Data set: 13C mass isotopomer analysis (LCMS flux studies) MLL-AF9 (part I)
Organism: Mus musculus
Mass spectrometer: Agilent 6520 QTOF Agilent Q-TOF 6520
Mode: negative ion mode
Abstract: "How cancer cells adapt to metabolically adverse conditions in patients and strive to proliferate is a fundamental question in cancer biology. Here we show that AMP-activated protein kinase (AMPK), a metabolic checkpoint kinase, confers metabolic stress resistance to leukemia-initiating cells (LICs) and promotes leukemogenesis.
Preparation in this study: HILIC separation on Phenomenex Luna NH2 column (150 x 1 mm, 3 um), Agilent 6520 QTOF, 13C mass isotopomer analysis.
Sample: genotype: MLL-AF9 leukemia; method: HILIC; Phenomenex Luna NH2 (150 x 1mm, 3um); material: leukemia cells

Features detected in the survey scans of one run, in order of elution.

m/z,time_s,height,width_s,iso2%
781.496,313,3.4e3,33,-
848.650,313,2.1e3,42,-
701.515,313,1.7e3,18,-
811.511,314,2.6e3,37,-
689.555,314,2.0e3,23,-
595.287,314,1.9e3,43,-
546.463,314,1.2e3,38,-
866.550,315,2.1e3,129,-
865.563,315,1.2e3,14,-
179.055,316,4.8e3,46,-
228.080,316,4.6e3,30,-
169.006,316,4.0e3,27,-
800.551,316,2.7e3,120,-
661.547,316,2.3e3,47,-
264.056,317,2.9e3,23,-
199.169,317,1.3e3,26,-
130.084,318,1.2e3,10,-
689.561,319,2.2e3,22,-
649.298,319,1.7e3,42,-
771.536,319,1.3e3,8,-
214.065,319,1.3e3,25,-
389.303,319,1.3e3,28,-
862.545,320,1.7e3,41,-
822.587,320,1.7e3,9,-
480.366,320,1.3e3,30,-
796.529,321,1.4e3,13,-
569.273,322,1.7e3,55,-
465.151,323,4.0e3,15,-
821.533,323,1.3e3,19,-
657.573,324,3.2e3,172,-
745.558,324,3.1e3,76,-
369.240,324,2.4e3,136,-
274.051,325,1.4e3,55,-
327.031,326,2.9e3,75,-
368.245,326,1.5e3,129,-
321.084,326,1.4e3,11,-
701.510,326,1.3e3,9,-
870.559,327,4.7e3,50,-
743.546,327,4.5e3,114,-
744.555,327,4.4e3,85,-
764.553,328,5.1e3,74,-
572.292,328,2.0e3,50,-
838.531,328,1.4e3,21,-
801.562,329,2.9e3,67,-
746.561,329,2.9e3,82,-
829.285,329,1.8e3,198,-
115.074,330,4.7e3,63,-
722.513,330,1.6e3,17,-
712.491,331,3.4e3,79,-
871.551,331,2.5e3,62,-
326.035,333,1.8e3,63,-
849.654,333,1.6e3,52,-
765.552,334,2.5e3,71,-
261.056,334,1.8e3,64,-
702.551,334,1.3e3,8,-
867.564,335,1.4e3,31,-
345.093,336,2.0e3,47,-
660.571,337,3.8e3,124,-
558.464,337,3.5e3,62,-
804.553,337,1.6e3,31,-
716.439,338,5.3e3,58,-
750.541,339,3.7e3,32,-
826.486,339,2.7e3,8,-
847.633,339,1.9e3,12,-
848.638,339,1.7e3,5,-
579.079,339,1.7e3,34,-
803.565,339,1.5e3,53,-
141.015,339,1.3e3,52,-
718.437,340,2.3e3,58,-
778.551,340,2.1e3,46,-
569.269,340,1.5e3,17,-
596.472,341,2.3e3,32,-
718.523,341,1.8e3,56,-
466.156,341,1.8e3,12,-
523.108,343,1.2e3,38,-
844.550,344,4.5e3,78,-
466.165,344,1.7e3,8,-
690.527,344,1.4e3,31,-
804.563,344,1.2e3,15,-
820.630,345,1.5e3,23,-
687.561,345,1.5e3,6,-
848.648,346,1.8e3,9,-
515.278,346,1.4e3,148,-
777.550,348,3.3e3,88,-
841.570,348,2.3e3,72,-
825.486,348,2.0e3,17,-
713.497,348,1.6e3,82,-
388.829,348,1.5e3,24,-
717.436,349,5.4e3,63,-
761.552,349,2.9e3,37,-
116.059,349,1.4e3,7,-
798.543,350,1.9e3,20,-
249.031,351,3.7e3,17,-
772.535,352,3.1e3,66,-
717.519,354,3.7e3,45,-
559.467,355,1.5e3,58,-
872.552,356,1.6e3,22,-
187.101,356,1.2e3,21,-
825.487,357,2.2e3,21,-
827.479,357,1.6e3,58,-
661.552,358,2.4e3,92,-
289.056,358,1.8e3,7,-
702.546,358,1.6e3,34,-
74.025,358,1.4e3,31,-
803.566,358,1.4e3,43,-
822.555,359,2.1e3,9,-
826.481,360,3.2e3,50,-
321.077,360,2.2e3,49,-
701.512,360,1.3e3,38,-
824.479,361,4.1e3,59,-
846.632,361,2.3e3,75,-
560.464,361,1.7e3,58,-
131.069,361,1.5e3,46,-
849.637,361,1.4e3,12,-
845.557,362,3.2e3,56,-
345.094,363,2.0e3,11,-
517.149,365,1.6e3,126,-
389.305,365,1.6e3,110,-
909.549,366,4.6e3,47,-
848.652,366,1.6e3,10,-
687.599,366,1.5e3,20,-
848.543,366,1.4e3,4,-
750.555,367,1.6e3,9,-
525.141,367,1.3e3,46,-
733.552,368,1.5e3,51,-
116.048,368,1.3e3,9,-
390.827,370,1.7e3,44,-
329.093,371,1.3e3,40,-
479.172,373,2.3e3,36,-
847.541,373,2.2e3,47,-
799.555,373,2.0e3,45,-
866.582,373,1.8e3,61,-
849.652,373,1.4e3,16,-
600.233,374,2.2e3,105,-
748.559,374,1.5e3,19,-
249.032,375,3.8e3,26,-
797.544,375,2.4e3,70,-
131.057,375,1.8e3,6,-
359.116,376,2.8e3,90,-
825.490,376,1.6e3,14,-
135.036,377,1.8e3,15,-
274.052,377,1.5e3,17,-
424.790,377,1.5e3,96,-
286.100,377,1.2e3,46,-
422.792,378,1.4e3,88,-
261.056,379,1.3e3,15,-
956.974,380,2.6e3,183,-
747.525,380,1.9e3,80,-
345.100,381,2.2e3,20,-
851.503,381,1.7e3,84,-
466.169,382,2.6e3,37,-
515.279,382,1.4e3,12,-
763.547,382,1.2e3,8,-
848.630,383,1.8e3,29,-
679.546,386,1.3e3,107,-
852.496,387,2.6e3,44,-
131.053,387,2.3e3,36,-
850.496,388,3.6e3,73,-
588.477,388,1.6e3,51,-
242.175,390,2.6e3,25,-
847.643,390,2.1e3,42,-
668.599,390,2.1e3,228,48
305.052,390,2.0e3,16,-
271.096,391,5.0e3,76,-
853.499,391,1.3e3,27,41
599.231,392,4.3e3,107,-
269.079,393,4.2e3,46,-
270.082,393,3.4e3,41,-
479.173,393,2.2e3,58,-
135.032,394,4.1e3,44,-
283.262,394,3.9e3,13,-
303.050,394,3.8e3,47,-
395.092,395,1.7e3,101,-
667.598,395,1.5e3,210,-
687.606,395,1.4e3,17,-
390.826,396,1.7e3,30,-
748.552,396,1.3e3,28,-
128.034,397,2.1e3,57,-
846.623,397,2.1e3,24,-
822.568,397,2.0e3,47,-
304.055,397,1.5e3,26,-
830.287,397,1.4e3,99,-
176.044,397,1.4e3,62,-
345.097,398,1.9e3,8,-
388.826,398,1.7e3,90,-
467.166,398,1.2e3,13,-
321.073,399,2.4e3,17,-
327.029,399,2.4e3,8,-
193.065,399,2.1e3,15,-
305.049,399,1.8e3,12,-
261.057,399,1.7e3,20,-
141.016,399,1.5e3,78,-
426.787,399,1.2e3,71,-
912.568,400,1.9e3,116,-
741.548,400,1.6e3,24,-
286.099,400,1.6e3,35,-
515.275,400,1.3e3,16,-
746.541,401,1.9e3,35,-
588.482,402,1.2e3,11,-
688.614,403,1.2e3,67,-
